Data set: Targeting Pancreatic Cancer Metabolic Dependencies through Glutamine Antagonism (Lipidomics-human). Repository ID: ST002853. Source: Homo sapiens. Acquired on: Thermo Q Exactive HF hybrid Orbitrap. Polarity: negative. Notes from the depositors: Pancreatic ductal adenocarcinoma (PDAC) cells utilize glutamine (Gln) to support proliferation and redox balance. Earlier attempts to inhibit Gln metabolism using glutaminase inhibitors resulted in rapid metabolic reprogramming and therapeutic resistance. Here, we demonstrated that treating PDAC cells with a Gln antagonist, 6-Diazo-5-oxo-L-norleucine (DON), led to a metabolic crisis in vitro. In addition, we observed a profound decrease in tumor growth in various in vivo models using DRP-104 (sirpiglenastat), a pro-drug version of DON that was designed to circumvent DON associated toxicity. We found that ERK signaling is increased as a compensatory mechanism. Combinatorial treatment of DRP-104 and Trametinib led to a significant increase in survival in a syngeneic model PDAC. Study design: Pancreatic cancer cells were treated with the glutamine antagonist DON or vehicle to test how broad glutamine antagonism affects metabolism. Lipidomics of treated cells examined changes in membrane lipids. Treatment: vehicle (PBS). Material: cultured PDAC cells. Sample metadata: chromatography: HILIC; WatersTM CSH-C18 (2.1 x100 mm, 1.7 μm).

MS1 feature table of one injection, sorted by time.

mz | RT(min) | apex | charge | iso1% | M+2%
91.0362 | 26.54 | 2.3e4 | - | - | -
116.9583 | 26.56 | 3.9e4 | - | - | -
90.9856 | 26.58 | 8.8e4 | - | - | -
196.9347 | 26.61 | 2.4e4 | - | - | -
157.1224 | 26.61 | 1.9e4 | - | - | -
94.9631 | 26.63 | 1.0e5 | - | - | -
91.0055 | 26.63 | 2.2e4 | - | - | -
168.9603 | 26.65 | 3.0e4 | - | - | -
90.9543 | 26.70 | 8.4e4 | - | - | -
94.9750 | 26.70 | 2.1e4 | - | - | -
194.9051 | 26.74 | 7.5e4 | - | - | -
121.5230 | 26.74 | 2.1e4 | - | - | -
121.4787 | 26.77 | 2.1e4 | - | - | -
77.7718 | 26.77 | 1.9e4 | - | - | -
172.9695 | 26.81 | 2.9e4 | - | - | -
90.9543 | 26.86 | 8.7e4 | - | - | -
121.5238 | 26.86 | 2.2e4 | - | - | -
119.9420 | 26.86 | 2.1e4 | - | - | -
180.9571 | 26.91 | 2.5e4 | - | - | -
125.8987 | 26.91 | 2.4e4 | - | - | -
168.9603 | 26.95 | 4.0e4 | - | - | -
96.9760 | 26.95 | 3.7e4 | - | - | -
121.5242 | 26.95 | 2.0e4 | - | - | -
211.9168 | 27.02 | 2.1e4 | - | - | -
162.9595 | 27.02 | 1.9e4 | - | - | -
154.9587 | 27.04 | 3.2e4 | - | - | -
90.9860 | 27.07 | 9.7e4 | - | - | -
196.9348 | 27.07 | 2.7e4 | - | - | -
172.9695 | 27.09 | 3.3e4 | - | - | -
121.4790 | 27.14 | 2.0e4 | - | - | -
125.8988 | 27.16 | 3.1e4 | - | - | -
90.9546 | 27.23 | 9.1e4 | - | - | -
121.4800 | 27.23 | 2.2e4 | - | - | -
154.9591 | 27.30 | 2.2e4 | - | - | -
121.5241 | 27.35 | 2.1e4 | - | - | -
121.4795 | 27.35 | 2.1e4 | - | - | -
140.9642 | 27.37 | 3.9e4 | 1 | 11 | 12
137.9530 | 27.37 | 2.0e4 | - | - | -
172.9571 | 27.39 | 3.5e4 | - | - | -
91.0365 | 27.39 | 2.2e4 | - | - | -
95.0082 | 27.42 | 2.2e4 | - | - | -
90.9550 | 27.53 | 7.4e4 | - | - | -
125.8988 | 27.53 | 2.6e4 | - | - | -
112.9844 | 27.55 | 1.9e4 | - | - | -
90.9548 | 27.58 | 8.4e4 | - | - | -
154.9587 | 27.60 | 3.0e4 | - | - | -
94.9748 | 27.60 | 2.3e4 | - | - | -
121.5239 | 27.60 | 2.1e4 | - | - | -
90.9544 | 27.62 | 9.3e4 | - | - | -
180.9572 | 27.65 | 2.6e4 | - | - | -
121.4796 | 27.65 | 2.1e4 | - | - | -
94.9960 | 27.69 | 4.2e4 | - | - | -
90.9859 | 27.74 | 9.0e4 | - | - | -
132.9829 | 27.74 | 2.8e4 | - | - | -
241.8941 | 27.74 | 2.2e4 | - | - | -
91.0363 | 27.76 | 2.3e4 | - | - | -
90.9545 | 27.81 | 9.1e4 | - | - | -
94.9749 | 27.81 | 2.4e4 | - | - | -
204.9310 | 27.81 | 2.4e4 | - | - | -
91.0049 | 27.81 | 2.2e4 | - | - | -
121.4792 | 27.81 | 2.0e4 | - | - | -
77.7727 | 27.81 | 1.9e4 | - | - | -
90.9860 | 27.86 | 9.0e4 | - | - | -
168.9602 | 27.86 | 4.5e4 | - | - | -
172.9571 | 27.88 | 3.7e4 | - | - | -
121.4805 | 27.88 | 2.1e4 | - | - | -
121.5250 | 27.90 | 2.2e4 | - | - | -
90.9857 | 27.93 | 9.0e4 | - | - | -
96.9760 | 27.99 | 3.8e4 | - | - | -
118.0080 | 27.99 | 2.4e4 | - | - | -
121.5239 | 28.06 | 2.1e4 | - | - | -
206.9515 | 28.06 | 2.0e4 | - | - | -
180.9572 | 28.09 | 2.1e4 | - | - | -
90.9858 | 28.13 | 9.4e4 | - | - | -
90.9541 | 28.13 | 5.2e4 | - | - | -
118.9323 | 28.13 | 4.0e4 | - | - | -
154.9591 | 28.13 | 2.8e4 | - | - | -
95.0086 | 28.13 | 2.5e4 | - | - | -
168.9602 | 28.16 | 4.2e4 | - | - | -
121.4825 | 28.16 | 2.1e4 | - | - | -
121.5273 | 28.16 | 1.9e4 | - | - | -
94.9631 | 28.18 | 9.8e4 | - | - | -
90.9549 | 28.20 | 8.5e4 | - | - | -
121.5259 | 28.20 | 2.0e4 | - | - | -
196.9348 | 28.22 | 2.3e4 | - | - | -
188.9053 | 28.22 | 1.9e4 | - | - | -
125.8988 | 28.25 | 2.9e4 | - | - | -
204.9315 | 28.25 | 2.0e4 | - | - | -
172.9571 | 28.32 | 3.0e4 | - | - | -
90.9545 | 28.39 | 9.5e4 | - | - | -
172.9696 | 28.39 | 3.0e4 | - | - | -
90.9859 | 28.41 | 9.4e4 | - | - | -
121.4850 | 28.41 | 2.1e4 | - | - | -
112.9843 | 28.43 | 2.1e4 | - | - | -
121.5278 | 28.45 | 2.1e4 | - | - | -
172.9573 | 28.48 | 2.8e4 | - | - | -
91.0050 | 28.48 | 2.3e4 | - | - | -
121.4859 | 28.48 | 2.1e4 | - | - | -
94.9750 | 28.50 | 2.5e4 | - | - | -
291.8676 | 28.52 | 2.1e4 | - | - | -
